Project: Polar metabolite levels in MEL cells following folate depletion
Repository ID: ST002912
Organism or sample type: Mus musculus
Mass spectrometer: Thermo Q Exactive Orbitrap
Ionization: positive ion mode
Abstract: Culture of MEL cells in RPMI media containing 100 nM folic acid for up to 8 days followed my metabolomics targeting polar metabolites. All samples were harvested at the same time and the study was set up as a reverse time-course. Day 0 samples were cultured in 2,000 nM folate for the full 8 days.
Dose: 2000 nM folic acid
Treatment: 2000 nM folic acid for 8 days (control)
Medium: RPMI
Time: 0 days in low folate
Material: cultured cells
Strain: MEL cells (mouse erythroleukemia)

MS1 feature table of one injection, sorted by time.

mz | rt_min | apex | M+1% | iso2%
128.143 | 0.16 | 5.9e4 | - | -
877.802 | 0.16 | 5.4e4 | - | -
73.076 | 0.39 | 8.7e4 | - | -
139.018 | 0.78 | 5.6e4 | - | -
198.001 | 0.86 | 5.3e4 | - | -
73.076 | 0.96 | 7.8e4 | - | -
122.071 | 0.98 | 6.9e4 | - | -
112.087 | 1.01 | 6.5e4 | - | -
139.018 | 1.06 | 5.6e4 | - | -
73.076 | 1.15 | 8.3e4 | - | -
257.153 | 1.30 | 9.0e4 | - | -
190.126 | 1.30 | 6.5e4 | - | -
143.081 | 1.30 | 6.3e4 | - | -
238.199 | 1.30 | 5.9e4 | - | -
122.071 | 1.30 | 5.8e4 | - | -
170.118 | 1.30 | 5.2e4 | - | -
145.097 | 1.33 | 5.9e4 | - | -
159.168 | 1.35 | 6.0e4 | - | -
211.180 | 1.38 | 7.2e4 | - | -
155.107 | 1.40 | 6.3e4 | - | -
164.067 | 1.45 | 6.1e4 | - | -
193.134 | 1.45 | 5.2e4 | - | -
149.117 | 1.45 | 5.2e4 | - | -
237.196 | 1.53 | 3.4e5 | - | -
339.345 | 1.55 | 4.7e5 | 11 | -
365.305 | 1.55 | 6.0e4 | - | -
361.273 | 1.55 | 5.5e4 | - | -
887.561 | 1.57 | 7.7e5 | - | -
749.530 | 1.57 | 7.0e5 | - | -
311.258 | 1.57 | 6.1e5 | 20 | -
313.273 | 1.57 | 4.6e5 | - | -
862.556 | 1.57 | 4.2e5 | - | -
337.273 | 1.57 | 4.2e5 | 23 | -
363.289 | 1.57 | 2.2e5 | 11 | -
314.277 | 1.57 | 1.7e5 | - | -
388.293 | 1.57 | 1.6e5 | - | -
285.242 | 1.57 | 1.2e5 | - | -
295.153 | 1.57 | 8.3e4 | - | -
520.355 | 1.57 | 8.1e4 | - | -
325.273 | 1.57 | 8.0e4 | - | -
